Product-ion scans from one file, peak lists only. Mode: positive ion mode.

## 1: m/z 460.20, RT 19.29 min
strong (>30%): 450.1322 442.4286 441.3689 402.1875
medium (5-30%): 452.9676 450.9975 443.3304 424.3121 423.2924 415.2618 400.3338 399.3446 397.3349 330.1948

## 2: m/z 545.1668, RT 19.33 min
strong (>30%): 527.2614 365.2019
medium (5-30%): 536.9055 536.0591 535.1923 528.3060 526.2426 414.2544 374.0120 203.0463
weak (<5%): 447.0800 431.2903 416.4350 398.2502

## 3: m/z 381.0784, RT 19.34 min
strong (>30%): 364.1364 203.1817 202.1389
medium (5-30%): 374.8397 374.0028 373.1076 366.2399 365.1357 294.1666 293.0675 292.0979 269.2439 251.1791 250.1574

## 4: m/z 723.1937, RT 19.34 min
strong (>30%): 708.3917 707.3573 706.2809 382.1429
medium (5-30%): 715.6796 694.3497 681.3994 680.4221 612.3660 610.4113 609.3721 596.3641 577.3389 381.1307

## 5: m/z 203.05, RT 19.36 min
strong (>30%): 185.0633 141.9986
medium (5-30%): 192.2233 186.1572 184.0774 158.0736 156.2012 143.0252 118.1091 112.1447 86.0796 83.1186
weak (<5%): 161.1888

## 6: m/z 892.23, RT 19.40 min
strong (>30%): 875.3401 874.4088 873.3685 872.3926 848.3879 549.0317
medium (5-30%): 847.4039 777.4125 744.1985 731.4449 727.0419 706.2659 705.2672 689.2787

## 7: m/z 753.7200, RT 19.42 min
strong (>30%): 736.3582 735.3488 734.3607
medium (5-30%): 737.5068 710.4640 709.3567 708.4086 640.3147 639.3022 638.4797 625.4050 624.3860 623.2916 606.2885

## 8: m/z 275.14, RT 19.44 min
strong (>30%): 265.3125 257.1896 256.1328 186.1067 175.1749 156.0851
medium (5-30%): 258.1497 239.3031 238.1226 230.2202 229.2610 228.2073 215.1816 214.2265

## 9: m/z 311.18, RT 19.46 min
strong (>30%): 292.2043
medium (5-30%): 302.3265 294.1900 293.3314 282.1450 268.2302 267.2417 266.2246 265.2626 252.2612 251.2166 213.1425 210.1603 195.2300

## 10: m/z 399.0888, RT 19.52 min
strong (>30%): 389.9539 389.1697 382.0781 381.1463 380.2040 286.1711
medium (5-30%): 354.1142 308.2079 283.1706 279.2129 270.1219 269.1396 268.1589 251.1958

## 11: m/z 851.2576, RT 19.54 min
strong (>30%): 791.2615 689.2522 671.2740 527.2413 509.2395
medium (5-30%): 833.3353 832.5355 792.3488 731.2487 690.2990 672.2192 629.2552 467.2351 347.1532

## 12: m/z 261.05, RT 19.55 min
strong (>30%): 243.2052 242.1998 129.1338
medium (5-30%): 244.2554 232.0919 224.1468 215.1960 214.1583 198.1564 197.2021 170.1081 140.1468
weak (<5%): 233.0917 217.2629

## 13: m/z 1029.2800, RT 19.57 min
strong (>30%): 969.2864 867.2764
medium (5-30%): 1012.2659 1011.4303 1010.4364 998.2318 984.2311 970.4374 914.9584 868.3500 849.2108 785.5779 705.2626 687.4143

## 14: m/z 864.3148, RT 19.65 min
strong (>30%): 847.3698 846.3903 845.4124
medium (5-30%): 854.8944 844.6838 828.3997 827.2911 820.3484 819.2263 751.4896 749.4305 716.4561 689.1730 521.0717

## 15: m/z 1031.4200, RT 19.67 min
strong (>30%): 1014.5431 1013.4586 1012.2961 971.2954 970.1760 868.3260 850.0267 527.2264
medium (5-30%): 986.4845 972.2615 969.0154 869.3600 706.2961 705.4474

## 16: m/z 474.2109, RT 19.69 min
strong (>30%): 464.9790 456.3118 455.3331
medium (5-30%): 464.1966 457.3352 438.2487 429.3493 413.2577 384.1906 360.3411 345.2877 342.3587 327.2814 326.2532

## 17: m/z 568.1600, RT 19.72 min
strong (>30%): 566.6441 558.0948 551.1862 550.2214 549.2788 523.3243 454.3468
medium (5-30%): 509.3967 453.2595 452.3369 439.3963 436.4443 407.2863 226.0844

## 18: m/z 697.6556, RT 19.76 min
strong (>30%): 680.4338 679.3674 678.3336 528.2533 527.2234
medium (5-30%): 687.4646 583.3789 565.2616 550.2323 525.4936 445.1030 429.1637 396.1736 354.1375

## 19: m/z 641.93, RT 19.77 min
strong (>30%): 631.6636 624.3004 623.3817 622.4136
medium (5-30%): 625.2711 597.2122 596.4163 528.3422 526.3978 525.4584 521.1516 509.5129 495.3515 494.4086

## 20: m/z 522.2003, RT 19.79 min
strong (>30%): 515.4089 514.6530 513.8129 506.2230 505.2163 479.2196 434.3976 353.2343
medium (5-30%): 507.1385 463.2174 452.3495 410.3853 395.2592 272.1609

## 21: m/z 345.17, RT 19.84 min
strong (>30%): 328.2784 327.2532 326.2445 264.2675 255.1999 118.0797
medium (5-30%): 310.3779 301.2403 245.1594 228.1892 213.1273 197.0417 147.1750 129.1072

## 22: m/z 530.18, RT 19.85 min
strong (>30%): 521.7043 520.7776 513.2761 512.3205 511.2686 469.2203 367.2525 366.4144 365.1893 349.1967
medium (5-30%): 470.1766 410.1562 368.1771 347.1419

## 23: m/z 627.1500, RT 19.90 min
strong (>30%): 609.3075 608.3353
medium (5-30%): 617.9799 617.0878 610.4016 582.2609 565.9650 513.2450 512.2230 511.3386 498.4050 497.3336 495.3719 382.7676

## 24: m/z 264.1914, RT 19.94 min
strong (>30%): 262.1429 247.1331 246.1647 245.1335 219.1729 175.0826 173.0790 116.0839
medium (5-30%): 257.2205 234.1141 220.1537 218.2755 183.1241 120.1595

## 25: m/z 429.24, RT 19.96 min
strong (>30%): 419.1511 411.2618 410.2657 228.1892
medium (5-30%): 420.0423 412.1841 392.1456 385.2654 384.2270 368.2986 338.2024 315.2661 266.2270 257.1158

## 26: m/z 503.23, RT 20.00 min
strong (>30%): 493.9218 493.1953 486.4089 485.3271 484.2989
medium (5-30%): 467.1323 413.2881 388.2704 385.2717 383.1527 372.3196 371.1722 357.3024 356.3228

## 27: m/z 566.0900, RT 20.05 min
strong (>30%): 556.5378 549.2142 548.2389 547.2701 446.2427
medium (5-30%): 557.6091 555.8179 522.3353 521.2990 505.4197 493.7836 452.3455 439.3089 438.3672

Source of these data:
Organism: Bacillus
MS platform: LTQ FT
Preparation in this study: Bacterial colonies on agar sampled directly by nanospray desorption electrospray ionisation (nanoDESI) MS/MS on an LTQ FT instrument.
Sample: material: bacterial colony; method: nanoDESI LTQ FT
Data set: MS/MS networking guided analysis of molecule and gene cluster families - Figure 1
